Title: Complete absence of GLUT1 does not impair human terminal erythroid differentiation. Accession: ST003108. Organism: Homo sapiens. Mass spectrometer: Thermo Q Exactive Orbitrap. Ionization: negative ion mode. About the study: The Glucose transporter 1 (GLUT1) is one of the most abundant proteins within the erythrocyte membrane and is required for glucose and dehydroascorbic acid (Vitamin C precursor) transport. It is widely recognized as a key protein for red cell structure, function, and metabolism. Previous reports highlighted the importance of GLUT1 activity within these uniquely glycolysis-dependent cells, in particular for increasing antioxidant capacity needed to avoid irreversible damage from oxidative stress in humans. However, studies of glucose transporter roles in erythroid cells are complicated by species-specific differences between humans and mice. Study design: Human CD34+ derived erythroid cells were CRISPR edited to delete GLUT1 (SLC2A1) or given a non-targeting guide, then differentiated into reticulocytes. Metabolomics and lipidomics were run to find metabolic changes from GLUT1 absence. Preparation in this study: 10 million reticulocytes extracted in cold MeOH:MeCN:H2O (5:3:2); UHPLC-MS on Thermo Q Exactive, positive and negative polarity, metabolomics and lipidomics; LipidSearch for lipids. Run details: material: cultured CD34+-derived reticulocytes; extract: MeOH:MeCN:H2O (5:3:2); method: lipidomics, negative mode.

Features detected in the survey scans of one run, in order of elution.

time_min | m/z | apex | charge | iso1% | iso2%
4.13 | 375.1665 | 1.4e4 | - | - | -
4.14 | 283.1666 | 2.1e4 | - | - | -
4.14 | 225.1493 | 1.6e4 | - | - | -
4.15 | 239.0776 | 1.0e5 | - | - | -
4.15 | 371.0970 | 4.2e4 | - | - | -
4.15 | 153.0912 | 1.9e4 | - | - | -
4.15 | 271.1556 | 1.8e4 | - | - | -
4.15 | 207.0698 | 1.6e4 | - | - | -
4.15 | 291.1606 | 1.6e4 | - | - | -
4.15 | 425.3642 | 1.5e4 | - | - | -
4.16 | 385.1875 | 2.0e4 | - | - | -
4.16 | 183.1384 | 1.8e4 | - | - | -
4.16 | 126.0549 | 1.8e4 | - | - | -
4.16 | 453.3956 | 1.8e4 | - | - | -
4.16 | 343.2130 | 1.7e4 | - | - | -
4.16 | 341.1614 | 1.7e4 | - | - | -
4.16 | 413.2186 | 1.8e4 | - | - | -
4.16 | 348.0722 | 1.7e4 | - | - | -
4.16 | 225.1859 | 1.6e4 | - | - | -
4.16 | 170.9104 | 1.5e4 | - | - | -
4.17 | 209.1292 | 2.2e4 | - | - | -
4.18 | 440.1050 | 2.7e4 | - | - | -
4.18 | 481.3027 | 2.0e4 | - | - | -
4.18 | 298.2472 | 1.6e4 | - | - | -
4.18 | 366.2686 | 1.5e4 | - | - | -
4.19 | 145.8645 | 4.0e4 | - | - | -
4.19 | 819.5526 | 2.3e4 | - | - | -
4.19 | 773.6350 | 1.9e4 | - | - | -
4.19 | 289.0315 | 1.8e4 | - | - | -
4.19 | 186.1130 | 1.7e4 | - | - | -
4.19 | 179.0705 | 1.5e4 | - | - | -
4.19 | 467.2870 | 5.2e4 | - | - | -
4.19 | 876.1467 | 1.6e4 | - | - | -
4.19 | 198.0767 | 1.4e4 | - | - | -
4.20 | 341.1609 | 2.2e4 | - | - | -
4.20 | 429.1246 | 2.0e4 | - | - | -
4.20 | 234.1580 | 1.8e4 | - | - | -
4.20 | 195.1133 | 1.7e4 | - | - | -
4.21 | 288.0309 | 1.4e5 | - | - | -
4.21 | 146.8657 | 2.7e4 | - | - | -
4.21 | 534.3549 | 2.7e4 | - | - | -
4.21 | 512.3618 | 2.5e4 | - | - | -
4.21 | 478.2166 | 1.5e4 | - | - | -
4.22 | 145.8644 | 3.8e4 | - | - | -
4.22 | 465.1268 | 2.3e4 | - | - | -
4.22 | 127.8724 | 2.2e4 | - | - | -
4.22 | 330.2921 | 2.1e4 | - | - | -
4.23 | 266.1517 | 1.9e4 | - | - | -
4.23 | 438.1080 | 1.8e4 | - | - | -
4.24 | 299.0444 | 1.7e4 | - | - | -
4.24 | 443.2427 | 4.4e4 | - | - | -
4.24 | 719.3446 | 2.7e4 | - | - | -
4.24 | 371.0660 | 2.1e4 | - | - | -
4.24 | 294.7087 | 1.9e4 | - | - | -
4.25 | 181.0534 | 4.1e4 | - | - | -
4.25 | 425.1855 | 3.5e4 | - | - | -
4.25 | 158.0143 | 3.2e4 | - | - | -
4.25 | 280.0244 | 2.6e4 | - | - | -
4.25 | 347.0354 | 2.5e4 | - | - | -
4.25 | 135.8937 | 2.5e4 | - | - | -
4.25 | 355.2859 | 1.8e4 | - | - | -
4.25 | 383.2809 | 1.7e4 | - | - | -
4.25 | 341.2698 | 1.6e4 | - | - | -
4.25 | 353.1998 | 1.5e4 | - | - | -
4.26 | 145.8644 | 4.6e4 | - | - | -
4.26 | 519.2971 | 4.1e4 | - | - | -
4.26 | 587.3407 | 2.2e4 | - | - | -
4.26 | 387.1670 | 2.1e4 | - | - | -
4.26 | 549.4254 | 1.8e4 | - | - | -
4.26 | 161.0994 | 1.7e4 | - | - | -
4.26 | 818.5908 | 1.6e4 | - | - | -
4.26 | 817.5804 | 1.5e4 | - | - | -
4.26 | 308.0070 | 2.1e4 | - | - | -
4.26 | 172.1416 | 1.8e4 | - | - | -
4.26 | 303.1450 | 1.6e4 | - | - | -
4.27 | 179.0740 | 2.1e4 | - | - | -
4.27 | 169.8304 | 2.0e4 | - | - | -
4.27 | 258.9008 | 1.9e4 | - | - | -
4.28 | 167.8335 | 1.5e5 | - | - | -
4.28 | 250.0480 | 1.4e5 | - | - | -
4.28 | 156.0172 | 9.2e4 | - | - | -
4.28 | 453.2051 | 8.0e4 | - | - | -
4.28 | 510.3650 | 6.9e4 | - | - | -
4.28 | 168.8315 | 5.2e4 | - | - | -
4.28 | 374.0545 | 3.4e4 | - | - | -
4.28 | 227.0228 | 3.0e4 | - | - | -
4.28 | 200.8584 | 2.8e4 | - | - | -
4.28 | 130.9951 | 2.2e4 | - | - | -
4.28 | 413.0858 | 1.8e4 | - | - | -
4.28 | 536.4073 | 1.7e4 | - | - | -
4.28 | 399.2028 | 1.7e4 | - | - | -
4.29 | 312.1726 | 3.4e4 | - | - | -
4.29 | 301.1662 | 2.6e4 | - | - | -
4.29 | 271.1918 | 2.5e4 | - | - | -
4.29 | 195.8506 | 2.2e4 | - | - | -
4.29 | 341.1611 | 1.9e4 | - | - | -
4.29 | 534.1351 | 1.8e4 | - | - | -
4.29 | 167.0706 | 1.8e4 | - | - | -
4.29 | 561.1537 | 1.7e4 | - | - | -
4.30 | 145.8643 | 4.3e4 | - | - | -
